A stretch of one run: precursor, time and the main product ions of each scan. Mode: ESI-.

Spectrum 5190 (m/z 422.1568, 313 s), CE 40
78.9577/17;128.0340/100;146.0453/35;164.0700/18;206.1389/18
219.8237/86;219.8495/29;223.0258/19;254.2204/51;293.1149/23
422.1590/69

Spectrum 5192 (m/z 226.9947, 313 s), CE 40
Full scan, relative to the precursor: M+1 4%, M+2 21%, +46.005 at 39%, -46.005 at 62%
62.9882/6;82.8757/6;86.9928/7;87.0075/7;92.9945/41
99.0241/8;111.0060/7;114.9873/7;130.9829/34;135.0051/14
137.0014/16;142.9916/67;158.9774/35;162.9981/100;180.9916/11
199.0023/8;206.9890/10;226.9963/55

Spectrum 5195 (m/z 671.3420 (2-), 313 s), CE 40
96.0076/9;98.0233/5;109.0392/4;113.0340/4;124.0388/5
127.0495/11;128.0337/10;128.0511/4;130.0602/5;131.6746/4
144.0768/4;217.7578/6;217.7828/47;240.8399/4;420.8560/4
450.6399/5;498.4303/4;654.3411/6;662.3353/29;662.8329/11
671.3434/100;916.5847/5

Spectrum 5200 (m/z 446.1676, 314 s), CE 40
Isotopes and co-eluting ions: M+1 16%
69.9111/20;78.9579/31;90.8854/18;111.0189/28;123.0458/18
128.0343/58;135.9679/19;145.0605/24;252.2996/21;369.7491/20
446.1659/100

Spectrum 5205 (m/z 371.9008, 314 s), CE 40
78.9578/33;143.0700/100;163.0386/17;204.0516/70;212.7711/18
223.0324/26;223.0561/37;235.9256/35;236.0784/41;241.0719/27
304.0662/26;340.1143/38;348.1559/19

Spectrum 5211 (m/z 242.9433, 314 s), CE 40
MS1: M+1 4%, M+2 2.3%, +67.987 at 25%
118.9653/17;128.9953/12;146.9601/79;174.9551/100;198.9996/6

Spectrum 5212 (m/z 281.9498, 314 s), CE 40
94.0216/18;136.0756/19;145.8918/19;149.0336/22;150.0043/19
150.0410/100;164.9300/44;176.0564/30;204.0523/93;210.9238/18
222.9883/60;223.8321/20;235.9436/33;236.0786/40

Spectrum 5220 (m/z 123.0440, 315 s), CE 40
93.0325/23;95.0125/84;121.0287/72;123.0440/100

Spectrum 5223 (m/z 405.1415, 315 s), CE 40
66.9199/8;78.9580/100;96.9592/12;96.9678/16;119.0488/20
119.9072/11;130.0608/14;134.0461/28;163.0382/29;204.0520/11
218.9145/65;359.0719/29;405.1437/55

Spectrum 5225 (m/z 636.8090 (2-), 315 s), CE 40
88.0388/18;96.0079/16;98.0236/8;127.0505/12;128.0339/7
145.0611/7;151.0874/6;195.0772/13;222.1234/9;225.1717/11
282.1940/17;300.2044/15;354.1790/13;381.1422/7;455.1894/7
605.2830/9;605.7931/6;614.7968/12;627.2969/11;627.7998/44
628.3050/16;636.8073/100

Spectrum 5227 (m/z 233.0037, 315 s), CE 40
59.9433/8;82.0861/7;117.9548/7;129.0147/11;144.9901/15
162.0417/27;164.9270/23;164.9980/10;172.9846/9;190.0721/45
192.9917/14;212.9980/36;220.1866/15;220.2122/43;233.0044/100

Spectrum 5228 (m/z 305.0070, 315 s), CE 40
80.0494/43;92.9945/34;103.9187/34;104.9943/27;116.9942/39
126.9038/58;133.0516/30;146.9601/74;152.9953/43;154.9914/89
167.8478/28;174.9551/100;182.9874/62;202.9930/41;204.0025/25
205.0543/39;220.9834/54;233.9451/59;240.9917/37;286.9974/31

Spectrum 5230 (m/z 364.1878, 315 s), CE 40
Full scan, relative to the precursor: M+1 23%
78.9575/16;88.0391/80;198.0246/10;203.0823/14;364.1903/100

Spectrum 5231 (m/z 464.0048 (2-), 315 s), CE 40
78.9579/28;196.0375/9;218.4634/5;224.8216/7;267.2327/100
390.0469/4;427.4936/4

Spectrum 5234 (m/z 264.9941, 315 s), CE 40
86.0261/5;92.9946/8;96.9591/9;104.9951/7;108.0442/100
112.9845/6;118.9190/5;132.9899/10;141.0158/6;157.8495/5
160.9846/8;163.0004/5;180.9915/24;181.0095/8;216.9896/6
219.2499/15;219.2767/26

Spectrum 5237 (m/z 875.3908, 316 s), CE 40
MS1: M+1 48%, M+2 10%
62.9245/22;93.0446/41;96.0075/37;98.0237/30;99.0184/22
110.0237/20;113.0343/33;119.0493/35;127.0505/20;132.0555/28
151.0871/20;153.0288/21;462.7482/19;813.3612/67;857.3831/77
875.3985/100

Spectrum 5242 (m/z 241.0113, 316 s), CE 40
68.9944/56;92.9945/33;104.9523/14;116.9947/20;130.9912/49
133.0097/13;137.0017/20;154.0254/14;154.9916/38;157.0096/25
158.9864/22;177.0161/19;182.8962/20;184.9116/30;192.9908/17
195.0415/20;196.9842/100;200.9977/14;220.9848/34;224.8043/18
224.8269/19;241.0142/77

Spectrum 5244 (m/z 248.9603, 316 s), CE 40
72.9918/5;101.0195/6;112.9844/84;116.9948/7;119.0486/12
125.0030/5;135.0442/25;137.0599/5;144.9893/6;145.0098/11
163.0391/32;164.9964/5;181.0498/100;185.0026/5;185.0219/5
203.0315/11;228.9902/5

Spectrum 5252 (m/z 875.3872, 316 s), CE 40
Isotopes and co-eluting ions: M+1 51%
93.0447/98;96.0077/100;98.0233/80;108.0548/46;110.0233/50
113.0343/78;127.0498/55;143.1176/57;175.0611/46;228.1245/47
249.7737/60;330.7744/47;345.6992/45;358.2993/43;694.5312/77
813.3590/100;857.3901/69

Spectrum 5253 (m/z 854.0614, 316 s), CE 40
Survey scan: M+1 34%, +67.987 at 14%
78.9580/100;96.0084/36;128.0337/44;155.1842/31;224.7965/34
224.8194/75;242.9047/34;295.0945/45;314.9258/42;695.5671/45
751.6260/41;812.0450/99;854.0710/78

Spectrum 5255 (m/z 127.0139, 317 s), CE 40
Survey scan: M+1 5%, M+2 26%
82.9453/5;83.0492/10;86.0232/8;93.9347/4;99.0073/5
127.0135/100

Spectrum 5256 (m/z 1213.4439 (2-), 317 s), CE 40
186.0760/2;198.0401/3;214.0714/22;215.0746/2;216.0509/6
221.2606/3;234.0613/1;258.0623/1;300.0720/4;303.3511/1
303.4740/1;318.0820/1;1113.9210/3;1114.4194/2;1119.8875/1
1176.4337/1;1204.4333/1;1204.9199/1;1207.7766/1;1208.0931/1
1213.4443/100;1721.6749/1

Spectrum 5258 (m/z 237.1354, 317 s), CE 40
80.0493/100;87.9239/4;103.9192/9;104.9943/16;132.9895/32
149.0335/4;150.9997/4;152.9960/31;173.0026/14;195.1133/13
205.0552/14;237.1351/37

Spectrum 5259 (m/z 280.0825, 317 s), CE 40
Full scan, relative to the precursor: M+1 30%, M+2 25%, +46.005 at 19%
79.9563/18;98.0234/81;119.0493/12;147.0426/9;148.0520/10
157.8580/8;163.0390/13;180.0658/78;197.0034/12;204.0522/14
218.0819/17;218.1320/100;262.0723/83;280.0856/52

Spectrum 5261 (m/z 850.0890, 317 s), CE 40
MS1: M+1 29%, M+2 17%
78.9578/42;218.7944/29;218.8208/79;280.8603/27;437.3160/12
449.9743/14;503.0985/22;614.0068/15;785.7621/15;832.0764/100

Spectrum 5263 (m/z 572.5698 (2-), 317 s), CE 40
88.0392/9;96.0080/9;96.9686/7;116.0703/5;127.0498/11
128.0341/13;134.0462/5;145.0600/5;186.1235/5;204.0519/15
217.5829/26;217.6103/30;266.1507/5;287.1111/5;303.4352/4
336.0959/4;368.1205/5;383.1943/5;542.3032/9;572.5693/100
642.6913/5;1066.1953/7

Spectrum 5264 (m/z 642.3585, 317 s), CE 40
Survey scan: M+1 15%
78.9578/16;88.0393/16;96.0078/21;98.0235/13;113.0346/14
116.0705/20;128.0346/30;143.1184/13;212.1414/10;224.8202/15
560.5470/15;624.3547/26;642.3619/100

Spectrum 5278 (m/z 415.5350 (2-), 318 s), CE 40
78.9578/100;134.0460/5;394.5309/4;710.1069/4;752.1165/6

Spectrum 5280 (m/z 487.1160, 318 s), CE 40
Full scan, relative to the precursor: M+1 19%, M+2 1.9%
78.9579/100;96.9684/17;128.0339/4;357.0889/36;369.0892/15
487.1155/38

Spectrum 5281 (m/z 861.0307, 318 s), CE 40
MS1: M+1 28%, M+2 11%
78.9577/33;127.0503/6;214.8602/16;218.8715/34;218.8989/18
230.8550/23;255.1114/6;284.9013/9;292.8105/46;309.8144/18
310.8212/70;324.8006/100;324.8410/10;347.8990/9;541.9021/16
558.9004/7;625.9620/16;626.9586/7;643.9722/12;819.0204/13
843.0219/20;861.0431/38

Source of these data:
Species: Edwardsiella tarda
Acquired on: Agilent 6470A
Medium: M9 minimal medium
Strain: ATCC 15947
Material: Bacterial cells
Treatment: exogenous L-arginine
Time: 5 h
Sample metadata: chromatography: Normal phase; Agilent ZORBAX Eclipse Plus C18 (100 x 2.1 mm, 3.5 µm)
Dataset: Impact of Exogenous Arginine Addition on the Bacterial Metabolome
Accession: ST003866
